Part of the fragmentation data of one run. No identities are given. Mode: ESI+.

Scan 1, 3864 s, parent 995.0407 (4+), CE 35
strong (>30%): 909.0436 1080.2224 1129.7150 1214.8486
medium (5-30%): 302.2350 724.4464 774.6241 793.1727 803.1318 810.4250 841.3705 850.6073 859.4308 913.2180 922.9099 999.6936 1026.6002 1139.6726 1186.2969 1196.7555 1202.3618 1215.8138 1238.6512 1244.7795 1369.2365 1448.8873
weak (<5%): 367.2626 809.7155

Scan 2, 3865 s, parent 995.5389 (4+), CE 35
strong (>30%): 774.5374 909.2725 913.6387 1080.1157 1080.8596 1129.9659 1214.7117 1215.4504
medium (5-30%): 619.8535 802.9480 803.6136 859.4186 860.0594 1006.9464 1026.3208 1069.8108 1078.4724 1081.8540 1130.9304 1139.5857 1186.2429 1186.9121 1220.6550 1238.6583 1239.6958 1264.5042 1369.5320 1370.1328

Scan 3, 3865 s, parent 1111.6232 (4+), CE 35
strong (>30%): 1518.5590
medium (5-30%): 639.2746 648.3744 704.9026 1012.5293 1013.2881 1363.8641 1408.9415
weak (<5%): 696.1165 1486.6703

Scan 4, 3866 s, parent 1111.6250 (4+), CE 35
strong (>30%): 1518.5457
medium (5-30%): 648.3624 705.0237 1012.9211 1363.9409 1408.8502 1575.1046
weak (<5%): 859.5284

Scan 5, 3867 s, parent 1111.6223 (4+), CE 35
strong (>30%): 1518.6805
medium (5-30%): 648.4465 696.3288 704.9929 1012.9277 1364.0459 1408.8334 1519.5027

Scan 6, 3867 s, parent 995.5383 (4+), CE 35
strong (>30%): 774.6509 859.3461 860.0277 909.1833 913.4187 1080.1519 1080.8821 1129.5496 1130.2085 1215.0536 1369.5948
medium (5-30%): 794.3630 803.1115 914.2075 917.3347 975.0126 1007.5740 1027.2889 1069.7903 1081.9441 1113.6541 1130.9030 1186.4838 1187.2432 1220.6073 1238.4673 1239.9062 1370.4332

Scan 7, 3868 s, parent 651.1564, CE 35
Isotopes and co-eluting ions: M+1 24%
strong (>30%): 271.0565 519.1564
medium (5-30%): 272.0601 520.2283 565.1819
weak (<5%): 475.1968

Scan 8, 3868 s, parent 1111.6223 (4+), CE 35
strong (>30%): 1518.4030
medium (5-30%): 580.9304 582.8082 639.8334 648.3993 704.9536 802.8762 810.0970 1012.7612 1033.4077 1093.5455 1094.2825 1353.5370 1363.8142 1377.3456 1408.8712 1409.9957 1550.8234
weak (<5%): 673.0507 793.3893 1023.9946 1429.7823

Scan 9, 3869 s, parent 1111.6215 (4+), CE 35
strong (>30%): 705.0162 1518.6256
medium (5-30%): 648.5005 1012.8740 1364.1089 1408.8834
weak (<5%): 859.5813 1050.6064

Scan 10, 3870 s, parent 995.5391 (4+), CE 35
strong (>30%): 774.5731 859.5863 909.3876 913.5275 1080.0955 1080.8136 1130.2974 1186.5057 1214.9364
medium (5-30%): 619.7578 725.1541 754.9161 775.2794 803.0701 803.7429 908.6980 947.0908 973.6710 1006.7307 1069.7405 1078.7365 1081.8582 1129.6638 1139.6093 1215.7037 1220.5999 1238.7441 1369.6584

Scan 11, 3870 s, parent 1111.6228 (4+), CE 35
strong (>30%): 704.9838 1518.8253
medium (5-30%): 591.9525 648.4746 696.0788 1012.7155 1013.4558 1363.8149 1364.6317 1408.9415 1518.0994
weak (<5%): 859.7053 1050.7887 1295.7056 1575.3997

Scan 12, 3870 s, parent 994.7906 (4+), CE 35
strong (>30%): 436.4136 570.3088 628.1801 713.6082 745.7321 804.7109 817.9510 832.6827 847.8810 860.4916 885.5657 912.1794 933.4570 958.2571 963.9893 985.6951 1068.2173 1091.5784 1139.4158 1369.3893 1374.2360 1484.9451

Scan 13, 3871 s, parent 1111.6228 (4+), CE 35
strong (>30%): 1518.5579
medium (5-30%): 534.4260 639.9751 648.4854 695.8986 704.8811 1012.6914 1364.0621 1408.7037 1574.9097
weak (<5%): 1295.8844 1364.6847

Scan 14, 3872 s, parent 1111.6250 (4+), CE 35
strong (>30%): 704.9761 1518.4343 1519.0803
medium (5-30%): 648.3237 1012.6718 1013.3623 1364.1074 1408.8036 1574.9381
weak (<5%): 649.0792 859.5293 1050.4921 1069.4934

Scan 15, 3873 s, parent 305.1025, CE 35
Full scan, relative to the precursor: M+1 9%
strong (>30%): 202.9764

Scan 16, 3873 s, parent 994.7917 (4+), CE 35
strong (>30%): 905.3646 909.2134 1129.4426 1214.9921
medium (5-30%): 446.4474 524.5453 677.9661 687.2267 701.1514 769.1539 774.2920 820.7355 832.6171 859.5190 885.1694 888.2216 913.1414 915.9927 928.0748 936.1910 950.3726 951.7523 1080.3000 1139.7152 1255.6658 1369.3944

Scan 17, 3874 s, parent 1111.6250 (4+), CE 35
strong (>30%): 648.1945 1012.6807 1518.4938
medium (5-30%): 569.6956 696.3165 704.8655 1050.4160 1067.5995 1295.6372 1524.1473
weak (<5%): 425.3894

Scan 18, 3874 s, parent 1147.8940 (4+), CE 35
strong (>30%): 876.6780 961.4089 962.0170 1334.3151 1334.9396 1370.4534 1420.0538 1469.1771
medium (5-30%): 686.4400 770.7045 818.3279 820.2902 826.9036 827.7347 869.8048 905.5688 925.8958 926.6893 952.6969 962.7833 1369.7733 1419.3212 1470.2190 1525.3734 1526.0204
weak (<5%): 1335.8940 1609.5835 1610.2903

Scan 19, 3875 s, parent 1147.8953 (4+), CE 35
strong (>30%): 961.4598 1334.5953
medium (5-30%): 713.8708 827.0101 876.6270 904.9629 926.1211 962.1566 1369.8395 1370.5321 1419.2489 1419.9105 1468.6844 1469.3029 1525.6934
weak (<5%): 657.5668 770.5579 819.9423 854.0195 867.4121 912.1448 952.5312 1137.2180 1452.9417 1582.5887

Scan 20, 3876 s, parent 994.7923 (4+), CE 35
strong (>30%): 909.1627 912.6619 985.6919 1080.2709
medium (5-30%): 410.8491 832.0699 836.1797 847.4656 859.4525 875.6127 901.1882 908.4252 946.2537 977.9126 1129.7063 1186.0522 1216.0269 1243.0371 1249.6172 1320.8478 1337.6051 1365.4156 1484.9940

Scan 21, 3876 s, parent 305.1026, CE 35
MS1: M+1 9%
strong (>30%): 202.9691

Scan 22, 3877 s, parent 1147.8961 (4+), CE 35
strong (>30%): 876.6161 926.2467 961.7302 1334.7030 1369.7501 1370.4928 1419.6729
medium (5-30%): 686.6235 714.0239 770.4066 817.8502 820.1230 826.8865 827.6271 952.9717 1334.0854 1420.5504 1469.1586 1525.2789 1525.9961 1609.6482
weak (<5%): 904.8987 912.0635 917.0428 1336.2347 1470.0237

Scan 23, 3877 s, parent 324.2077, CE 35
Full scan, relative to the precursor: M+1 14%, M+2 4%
strong (>30%): 268.1341

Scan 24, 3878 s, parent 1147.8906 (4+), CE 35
strong (>30%): 876.5100 926.1836 961.6046 1334.5280 1370.1940 1419.4716
medium (5-30%): 770.4000 827.1637 912.1282 1357.9344 1469.3649 1525.5748 1609.3746 1673.5406
weak (<5%): 622.0867 905.2432

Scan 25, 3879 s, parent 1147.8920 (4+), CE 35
strong (>30%): 961.6866 1334.6116 1370.0958 1419.4532
medium (5-30%): 770.6609 819.9520 827.1986 862.5732 867.7437 876.6409 877.3282 904.7413 905.5724 925.9542 926.5775 938.5310 952.5243 1335.4792 1420.1693 1469.0521 1525.4482 1526.1115 1609.6927
weak (<5%): 686.6160 1358.0287 1371.0074 1469.9801

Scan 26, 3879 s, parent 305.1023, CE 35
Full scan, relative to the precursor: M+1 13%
strong (>30%): 202.9727

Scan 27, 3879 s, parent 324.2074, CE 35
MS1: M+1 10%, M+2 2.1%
strong (>30%): 268.1218

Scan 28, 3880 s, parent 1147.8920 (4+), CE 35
strong (>30%): 826.8153 925.9203 961.6115 1334.3907 1369.9093 1419.4784 1468.8420
medium (5-30%): 713.8029 756.7054 761.6317 799.6866 818.1099 820.1443 825.0167 840.2218 862.5787 876.6838 905.0892 962.8672 997.7183 1013.4598 1043.7859 1080.7047 1121.2761 1137.0016 1335.6809 1370.5519 1525.4230

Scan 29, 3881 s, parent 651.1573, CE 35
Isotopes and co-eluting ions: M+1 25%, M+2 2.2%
strong (>30%): 271.0530 519.1229
medium (5-30%): 565.0538

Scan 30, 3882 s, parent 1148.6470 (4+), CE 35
strong (>30%): 876.4786 926.1357 961.6539 1334.2551 1335.0277 1370.1134 1419.6396 1469.2906
medium (5-30%): 657.5422 686.4601 770.5062 820.2170 827.0154 827.6895 867.9554 877.1759 904.9209 912.3412 917.4817 926.9429 1121.9187 1301.4290 1420.5195 1452.5665 1525.4327 1526.0662 1609.5270
weak (<5%): 962.5687

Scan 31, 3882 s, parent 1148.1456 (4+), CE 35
strong (>30%): 925.9832 961.5870 1334.3850
medium (5-30%): 643.7714 686.6116 783.5469 876.6653 896.5433 897.1971 905.0526 943.9253 1037.3212 1127.2111 1369.7770 1419.2532 1468.9462 1519.1473 1525.5912 1559.5519 1609.6395
weak (<5%): 1336.1613 1420.8219 1496.2950

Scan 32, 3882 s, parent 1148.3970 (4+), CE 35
strong (>30%): 876.5238 961.5533 1334.5830 1370.1772
medium (5-30%): 770.7155 827.3422 905.0231 926.0962 926.7678 962.7335 1044.2017 1419.2219 1419.9290 1468.9083 1469.6129 1525.6039
weak (<5%): 686.5695 867.4232 868.3903 905.7457 1216.5884

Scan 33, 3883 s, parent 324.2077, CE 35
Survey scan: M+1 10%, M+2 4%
strong (>30%): 268.1207

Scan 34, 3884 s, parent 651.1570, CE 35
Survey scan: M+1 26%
strong (>30%): 271.0868 519.2739
medium (5-30%): 565.1721
weak (<5%): 433.1785

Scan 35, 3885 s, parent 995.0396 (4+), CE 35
strong (>30%): 1080.3127 1129.6339 1214.8208
medium (5-30%): 619.7877 691.2833 707.5527 774.3568 820.6785 823.3542 835.1364 841.1051 909.4634 913.2788 946.1648 972.0839 1006.5034 1081.2274 1121.3877 1130.6083 1139.5526 1143.9097 1186.2883 1215.5168 1238.4679 1369.1035 1369.7084 1600.8280 1604.5940

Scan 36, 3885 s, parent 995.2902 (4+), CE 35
strong (>30%): 859.5695 909.0748 1080.3391 1129.8496 1214.8911
medium (5-30%): 668.4886 725.1495 743.3506 774.3756 775.0712 913.5328 1007.2748 1026.6293 1081.3151 1130.8010 1186.1475 1215.7012 1238.4047 1264.4558 1369.8395
weak (<5%): 619.5269 900.3280 973.6617

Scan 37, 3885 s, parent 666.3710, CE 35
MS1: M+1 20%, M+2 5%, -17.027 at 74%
strong (>30%): 469.1948 631.4127 648.4122
medium (5-30%): 301.0762 307.3794 381.4384 384.9667 427.2344 452.7625 486.7744 512.9657 517.1813 532.0994 562.3398 581.8126 584.9805 586.6697 600.2263 604.7501 606.7078 624.2561 630.4540 636.9346 643.6124 647.5062 649.2190 657.2191 658.7100

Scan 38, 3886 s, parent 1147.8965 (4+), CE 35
strong (>30%): 876.5254 1334.3650
medium (5-30%): 734.9541 770.3990 797.4799 827.0925 856.7909 926.4296 938.1864 953.1947 961.6674 1014.1677 1118.5061 1134.4391 1183.5706 1193.8042 1251.7397 1357.7855 1369.9225 1370.7147 1419.3711 1468.9250 1470.2987 1582.0614 1674.8158
weak (<5%): 1044.2683 1270.0752 1426.3380

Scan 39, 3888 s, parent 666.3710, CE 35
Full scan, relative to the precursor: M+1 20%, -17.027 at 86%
strong (>30%): 325.3080 469.2836 648.5111
medium (5-30%): 199.1545 215.0930 233.1701 255.0595 442.0049 537.6113 601.8232 619.9049 631.5544 643.4512 647.5628
weak (<5%): 212.9449 299.2399 381.9017 412.8871 568.4113 582.1303 588.7059 603.9763 608.0184 629.5426 634.1839 650.5914

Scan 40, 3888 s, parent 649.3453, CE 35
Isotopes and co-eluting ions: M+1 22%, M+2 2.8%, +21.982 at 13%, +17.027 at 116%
strong (>30%): 271.0557 440.1148 605.5215 613.2818 631.4283
medium (5-30%): 333.1724 359.3679 429.5253 464.2962 474.9515 493.3218 503.3942 517.1429 536.5738 560.2590 565.4469 583.3999 588.3288 592.0711 595.5199 603.3070 617.1879 619.0206 621.3570 626.6423 630.8283 633.0063 639.9749

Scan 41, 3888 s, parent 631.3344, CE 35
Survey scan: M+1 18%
strong (>30%): 307.3235 415.3632 433.4258 451.3692 613.3660
medium (5-30%): 213.2570 215.2392 225.1954 233.2574 249.1119 305.1666 317.3367 323.3685 341.3666 349.3424 359.3477 371.3956 391.1824 395.2468 397.4707 405.3984 469.2651 585.3413 587.3810 595.5432
weak (<5%): 269.0981 281.3484 335.4051

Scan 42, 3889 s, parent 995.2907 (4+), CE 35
strong (>30%): 908.9402 1080.2177 1129.8395 1214.9708
medium (5-30%): 620.1077 774.5515 803.0117 843.3481 859.3340 913.2881 933.3536 977.4397 1078.5789 1081.0664 1130.7157 1156.8762 1186.3110 1187.1473 1215.7461 1220.8030 1238.6080 1369.4779
weak (<5%): 437.2794 793.1509 1239.9160 1282.9241

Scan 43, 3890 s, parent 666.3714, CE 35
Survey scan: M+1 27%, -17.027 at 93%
strong (>30%): 325.1592 469.3073 631.2294 648.0363
medium (5-30%): 211.0251 233.1437 261.1151 307.1352 316.2225 347.1926 486.6704 487.3495 567.8196 621.9215 622.5405 626.2548 630.1952 634.4597 648.6780
weak (<5%): 461.3306 631.9614 635.5449

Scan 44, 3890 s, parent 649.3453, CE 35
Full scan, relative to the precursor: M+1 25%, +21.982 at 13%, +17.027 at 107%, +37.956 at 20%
strong (>30%): 271.0836 631.2870
medium (5-30%): 265.0892 313.0066 344.3143 405.1772 408.3833 412.3796 439.0708 469.5595 511.1125 514.4766 517.3788 551.4892 560.5379 567.9573 579.9863 582.8775 585.0013 589.4529 591.5856 605.0444 613.5728 622.9365
weak (<5%): 335.3396 462.1594 556.4727 632.3124

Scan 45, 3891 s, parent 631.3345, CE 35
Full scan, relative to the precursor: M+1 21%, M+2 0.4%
strong (>30%): 307.3569 415.4023 433.3321 451.3856 613.1758
medium (5-30%): 183.1823 213.2517 215.2087 229.1601 275.2179 287.3231 323.2740 341.3304 349.2961 359.3315 377.4393 391.2156 397.3387 469.2940 587.3199
weak (<5%): 303.2214 387.4074 530.6845 614.2191

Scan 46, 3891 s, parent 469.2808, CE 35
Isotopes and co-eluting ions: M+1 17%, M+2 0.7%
strong (>30%): 307.3254 415.4701 451.3553
medium (5-30%): 145.0432 159.0798 173.0399 187.0893 197.1707 215.2184 223.2002 227.2405 231.2210 233.2540 287.2753 295.2571 299.1821 305.3356 317.2259 323.3420 325.3314 341.2722 359.2000 377.2406 397.2279 433.2099 437.3056
weak (<5%): 183.1233 273.2827

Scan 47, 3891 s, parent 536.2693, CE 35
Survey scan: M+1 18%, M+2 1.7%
strong (>30%): 372.2613
medium (5-30%): 354.3593

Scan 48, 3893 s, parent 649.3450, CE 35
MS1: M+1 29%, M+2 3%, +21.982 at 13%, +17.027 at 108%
strong (>30%): 631.0441
medium (5-30%): 228.8356 271.2104 279.1730 289.1458 324.7264 338.1764 471.4230 480.1003 487.4717 513.4408 519.0170 564.9022 574.6089 586.9782 587.7114 604.0798 605.4750 613.3657 616.1325 617.4411 632.7621 634.1685 640.3734

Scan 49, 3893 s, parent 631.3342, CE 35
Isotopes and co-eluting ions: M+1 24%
strong (>30%): 307.3096 415.4238 433.3628 451.2585 469.3531 613.4404
medium (5-30%): 183.0066 213.1625 215.2091 227.2236 233.2458 263.2340 271.1275 273.2315 275.2826 299.2902 305.2737 317.3331 323.3380 331.2838 337.2852 341.2874 349.3428 359.3408 377.3628 391.3675 397.4356 543.6306

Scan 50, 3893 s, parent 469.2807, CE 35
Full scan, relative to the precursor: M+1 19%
strong (>30%): 307.3246 415.3691 451.4149
medium (5-30%): 161.0236 173.0977 213.1528 215.2447 231.1650 233.1727 269.2921 275.2366 313.3307 323.3403 341.2921 359.3848 377.3481 391.3261 433.3911
weak (<5%): 159.1482 181.0722 199.0761 227.0908 239.2560 287.1935 289.3240 325.2930

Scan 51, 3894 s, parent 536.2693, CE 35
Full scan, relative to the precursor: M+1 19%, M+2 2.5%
strong (>30%): 372.3192
medium (5-30%): 354.2365

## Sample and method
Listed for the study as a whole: Petroselinum crispum, blank sample
Acquired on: LTQ-FT (Thermo Fisher Scientific)
This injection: cultivar: Paramount; treatment: cultivation shelf grown; tissue: shoot
Dataset: LC-MS analysis of parsley
